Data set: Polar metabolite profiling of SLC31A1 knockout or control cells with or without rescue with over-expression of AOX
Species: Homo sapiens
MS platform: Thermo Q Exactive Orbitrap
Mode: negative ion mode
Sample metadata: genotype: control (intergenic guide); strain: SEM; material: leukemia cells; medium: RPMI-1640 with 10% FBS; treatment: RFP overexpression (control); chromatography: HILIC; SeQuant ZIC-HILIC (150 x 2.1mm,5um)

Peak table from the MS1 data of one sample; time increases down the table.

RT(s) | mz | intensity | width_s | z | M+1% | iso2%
439 | 352.016 | 1.1e5 | 51 | - | - | -
439 | 478.091 | 8.8e4 | 18 | - | - | -
439 | 123.999 | 1.1e6 | 14 | - | - | -
439 | 218.036 | 8.8e5 | 15 | - | - | -
439 | 149.046 | 7.0e5 | 26 | - | - | -
439 | 187.025 | 6.0e5 | 43 | - | - | -
439 | 170.994 | 4.9e5 | 21 | - | - | -
439 | 74.025 | 1.8e5 | 54 | - | - | -
439 | 157.014 | 1.5e5 | 40 | - | - | -
439 | 161.036 | 1.4e5 | 62 | - | - | -
439 | 96.009 | 1.3e5 | 48 | - | - | -
439 | 471.100 | 1.3e5 | 15 | - | - | -
439 | 216.015 | 1.2e5 | 42 | - | - | -
439 | 275.002 | 8.4e4 | 24 | - | - | -
439 | 132.030 | 8.1e4 | 18 | - | - | -
439 | 97.029 | 7.8e4 | 14 | - | - | -
439 | 135.056 | 6.5e4 | 20 | - | - | -
441 | 206.031 | 1.5e6 | 27 | 1 | 8 | -
441 | 87.009 | 1.1e6 | 39 | - | - | -
441 | 127.004 | 1.1e6 | 40 | - | - | -
441 | 183.000 | 4.7e5 | 41 | - | - | -
441 | 165.020 | 3.6e5 | 50 | - | - | -
441 | 393.068 | 1.9e5 | 32 | 1 | 10 | -
441 | 237.125 | 1.3e5 | 48 | - | - | -
441 | 475.090 | 1.3e5 | 22 | - | - | -
441 | 225.004 | 1.1e5 | 14 | - | - | -
441 | 253.002 | 1.0e5 | 11 | - | - | -
441 | 503.086 | 1.0e5 | 14 | - | - | -
441 | 208.993 | 1.0e5 | 11 | - | - | -
441 | 169.008 | 9.7e4 | 20 | - | - | -
441 | 279.052 | 7.4e4 | 5 | - | - | -
441 | 254.016 | 7.3e4 | 20 | - | - | -
441 | 505.105 | 7.1e4 | 26 | - | - | -
441 | 195.030 | 6.6e4 | 9 | - | - | -
441 | 173.082 | 6.5e4 | 9 | - | - | -
442 | 395.008 | 6.4e4 | 14 | - | - | -
442 | 479.085 | 3.2e5 | 21 | 1 | 16 | -
442 | 193.036 | 3.1e5 | 40 | - | - | -
442 | 320.044 | 2.5e5 | 15 | - | - | -
442 | 406.044 | 1.9e5 | 21 | - | - | -
442 | 425.058 | 1.7e5 | 21 | 1 | 31 | -
442 | 449.057 | 1.4e5 | 11 | - | - | -
442 | 398.059 | 1.2e5 | 16 | 1 | 32 | -
442 | 157.087 | 1.1e5 | 48 | - | - | -
442 | 154.996 | 1.1e5 | 5 | - | - | -
442 | 419.064 | 9.6e4 | 21 | - | - | -
442 | 474.087 | 9.4e4 | 21 | - | - | -
442 | 263.058 | 8.1e4 | 14 | - | - | -
442 | 195.051 | 7.4e4 | 18 | - | - | -
442 | 495.100 | 7.2e4 | 12 | - | - | -
442 | 304.049 | 6.7e4 | 12 | - | - | -
443 | 593.119 | 1.1e5 | 20 | - | - | -
443 | 394.912 | 7.0e4 | 33 | - | - | -
444 | 102.020 | 3.9e5 | 53 | - | - | -
444 | 221.030 | 2.5e5 | 26 | - | - | -
444 | 93.035 | 1.8e5 | 39 | - | - | -
444 | 88.988 | 1.6e5 | 60 | - | - | -
444 | 575.108 | 1.5e5 | 18 | 1 | 34 | -
444 | 323.044 | 1.4e5 | 22 | - | - | -
444 | 176.020 | 1.0e5 | 32 | - | - | -
444 | 784.155 | 8.5e4 | 11 | - | - | -
444 | 256.023 | 6.9e4 | 18 | - | - | -
445 | 153.990 | 1.6e5 | 6 | - | - | -
445 | 198.986 | 1.2e5 | 45 | - | - | -
445 | 261.050 | 8.5e4 | 12 | - | - | -
447 | 256.237 | 1.3e5 | 56 | - | - | -
447 | 143.072 | 1.1e5 | 35 | - | - | -
448 | 166.054 | 1.8e5 | 44 | - | - | -
448 | 118.015 | 1.5e5 | 41 | - | - | -
448 | 523.075 | 1.1e5 | 17 | - | - | -
448 | 123.015 | 1.0e5 | 18 | - | - | -
448 | 347.062 | 1.0e5 | 45 | - | - | -
448 | 347.026 | 9.7e4 | 24 | - | - | -
448 | 101.061 | 9.3e4 | 45 | - | - | -
448 | 105.024 | 9.3e4 | 6 | - | - | -
448 | 125.002 | 9.3e4 | 15 | - | - | -
448 | 156.996 | 7.9e4 | 17 | - | - | -
448 | 515.089 | 7.1e4 | 23 | - | - | -
448 | 260.050 | 6.5e4 | 22 | - | - | -
450 | 145.014 | 9.3e5 | 15 | - | - | -
450 | 162.041 | 9.0e5 | 36 | 1 | 6 | -
450 | 229.036 | 2.7e5 | 21 | - | - | -
450 | 95.980 | 2.2e5 | 36 | - | - | -
450 | 401.057 | 2.1e5 | 33 | - | - | -
450 | 96.977 | 1.5e5 | 36 | - | - | -
450 | 325.998 | 1.2e5 | 20 | 1 | 11 | -
450 | 403.062 | 9.2e4 | 14 | - | - | -
450 | 193.024 | 8.4e4 | 18 | - | - | -
450 | 409.025 | 6.6e4 | 6 | - | - | -
451 | 365.993 | 1.3e6 | 29 | 1 | 15 | -
451 | 270.946 | 2.0e5 | 9 | - | - | -
451 | 382.064 | 1.4e5 | 18 | - | - | -
451 | 505.065 | 8.1e4 | 20 | - | - | -
451 | 76.970 | 3.7e5 | 41 | - | - | -
451 | 110.025 | 2.1e5 | 69 | - | - | -
451 | 272.944 | 1.9e5 | 10 | - | - | -
451 | 160.025 | 1.7e5 | 42 | - | - | -
451 | 126.020 | 1.2e5 | 60 | - | - | -
451 | 168.013 | 8.9e4 | 24 | - | - | -
451 | 140.035 | 7.7e4 | 8 | - | - | -
